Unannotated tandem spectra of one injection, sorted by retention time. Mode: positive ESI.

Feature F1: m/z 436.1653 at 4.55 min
{413.125;3 279.078;15 215.101;3 200.070;19 199.111;56 187.225;100 186.220;33 162.919;35 150.091;41 117.057;20 95.084;54 93.043;18 86.099;8}

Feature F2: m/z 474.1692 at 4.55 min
{474.175;16 457.169;7 456.167;100 438.154;15 410.158;4}

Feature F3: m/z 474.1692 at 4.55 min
{456.168;36 439.154;4 438.156;100 410.158;22 397.124;4 371.111;11 280.188;5 241.044;4 240.075;13 238.062;11 237.104;4 217.100;8 183.091;6 165.055;3 58.065;7}

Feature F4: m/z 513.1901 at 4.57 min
{513.197;5 495.187;9 477.176;7 434.190;3 433.186;39 415.177;11 377.159;11 361.163;4 286.117;13 242.127;25 225.102;7 213.101;14 192.065;100 137.045;5}

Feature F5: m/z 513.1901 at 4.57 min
{433.184;3 286.119;3 242.129;11 225.101;11 213.102;29 197.107;25 193.070;4 192.066;100 174.054;22 146.061;4 120.044;5}

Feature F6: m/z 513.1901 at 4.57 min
{213.101;6 197.107;21 192.065;17 185.107;17 174.055;100 156.081;9 148.041;11 146.060;23 137.045;6 132.043;4 120.044;11}

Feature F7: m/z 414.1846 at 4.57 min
{414.188;8 397.181;6 396.180;100 222.077;8 219.102;20 201.092;5 196.096;37 177.089;5 175.113;7 173.096;19 165.054;3 163.075;25 150.091;12}

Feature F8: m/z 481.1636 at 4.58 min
{481.170;83 472.233;9 463.160;9 447.159;7 446.158;71 445.147;46 427.143;6 424.981;9 402.155;9 401.981;6 401.161;42 396.175;6 384.147;9 383.139;9 357.137;14 330.118;11 255.195;7 255.112;22 228.148;7 227.079;3 213.103;10 211.088;32 199.079;4 192.065;12 191.081;100 190.173;3 189.065;8 186.081;21 185.108;14 185.074;3 184.118;14 183.090;33 136.076;9}

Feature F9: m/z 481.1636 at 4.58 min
{463.159;6 461.138;7 446.158;17 445.145;9 401.158;10 383.152;22 383.104;6 345.066;3 330.124;4 273.087;7 261.086;8 257.098;8 256.085;19 255.115;4 255.073;10 245.148;7 237.103;13 235.075;12 231.076;6 229.078;7 227.079;5 217.113;4 211.084;7 200.089;8 199.254;6 199.087;31 197.070;32 192.081;10 191.081;88 186.078;60 184.094;6 183.092;100 173.071;8 156.081;8 150.964;8 89.036;9}

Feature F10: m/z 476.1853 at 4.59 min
{458.183;55 440.172;100 228.077;6 213.103;67}

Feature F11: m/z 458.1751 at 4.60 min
{440.170;100 228.076;8 213.102;82}

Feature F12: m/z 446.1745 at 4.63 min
{428.172;100 230.093;21 199.087;25}

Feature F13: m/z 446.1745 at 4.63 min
{428.170;8 230.092;37 199.087;100 171.091;13}

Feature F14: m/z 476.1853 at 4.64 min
{458.183;54 440.173;100 228.077;6 213.103;67}

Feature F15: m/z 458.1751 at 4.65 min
{441.172;3 440.171;100 240.081;3 228.077;5 213.102;97}

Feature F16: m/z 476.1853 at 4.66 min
{458.183;59 440.172;100 228.076;6 213.103;68}

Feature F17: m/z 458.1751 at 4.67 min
{458.181;60 441.165;5 440.172;100 228.078;8 214.104;4 213.102;97}

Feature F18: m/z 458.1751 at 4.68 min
{228.077;9 213.102;34 185.107;100 168.081;12 144.081;3}

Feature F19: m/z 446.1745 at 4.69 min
{428.171;100 400.175;3 230.092;15 199.087;14}

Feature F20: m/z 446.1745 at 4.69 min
{428.171;11 384.154;4 356.157;4 258.096;8 242.064;4 231.091;5 230.091;42 229.094;5 200.090;15 199.087;100 184.169;4 183.092;4 171.091;6 168.078;4 154.065;5}

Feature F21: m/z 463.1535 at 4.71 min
{446.152;4 445.150;100 427.139;11 383.151;10 257.092;21 229.061;21 199.087;10}

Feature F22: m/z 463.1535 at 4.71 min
{445.150;10 427.140;6 399.146;4 383.150;15 355.155;24 257.092;100 241.062;11 229.096;44 229.062;24 213.101;3 211.086;5 199.086;57 189.065;3 171.091;9 169.075;4}

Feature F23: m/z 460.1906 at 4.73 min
{442.186;29 424.175;6 414.191;5 230.092;17 213.102;100 185.107;13}

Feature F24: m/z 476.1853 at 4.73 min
{458.181;54 440.172;100 228.076;7 213.102;64}

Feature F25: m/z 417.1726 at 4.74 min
{402.156;6 386.163;13 374.162;10 358.164;12 349.116;38 348.109;100 333.094;4 332.091;12 317.093;3 289.070;4 256.134;3 214.073;10 197.070;3}

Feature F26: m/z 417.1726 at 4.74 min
{402.155;8 386.160;24 374.160;23 370.129;5 358.166;3 349.116;15 348.109;100 334.093;4 333.095;6 332.090;31 318.096;4 317.091;9 316.081;11 306.100;4 305.104;13 289.071;12 277.108;5 274.086;3 261.076;4 256.134;5 214.073;5 204.051;5 196.111;6}

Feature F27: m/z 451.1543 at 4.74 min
{451.158;8 420.188;14 419.189;3 416.147;10 415.142;4 372.151;5 371.150;100 225.102;39 197.107;75 147.053;4}

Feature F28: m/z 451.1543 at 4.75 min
{420.185;7 351.119;5 288.112;5 287.104;5 270.099;5 225.102;11 213.102;13 198.110;3 197.107;100 156.080;7 147.054;4}

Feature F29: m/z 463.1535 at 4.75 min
{445.149;100 427.138;9 383.150;8 257.091;25 229.059;23 199.085;6}

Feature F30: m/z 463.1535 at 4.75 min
{445.146;8 383.147;17 364.092;3 355.154;15 259.069;6 257.092;100 241.060;20 229.096;19 229.062;11 227.109;3 215.081;3 213.101;5 211.089;6 201.067;3 199.087;46 169.074;7}

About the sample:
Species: Penicillium atrosanguineum
MS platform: 6545 Q-TOF LC/MS
Preparation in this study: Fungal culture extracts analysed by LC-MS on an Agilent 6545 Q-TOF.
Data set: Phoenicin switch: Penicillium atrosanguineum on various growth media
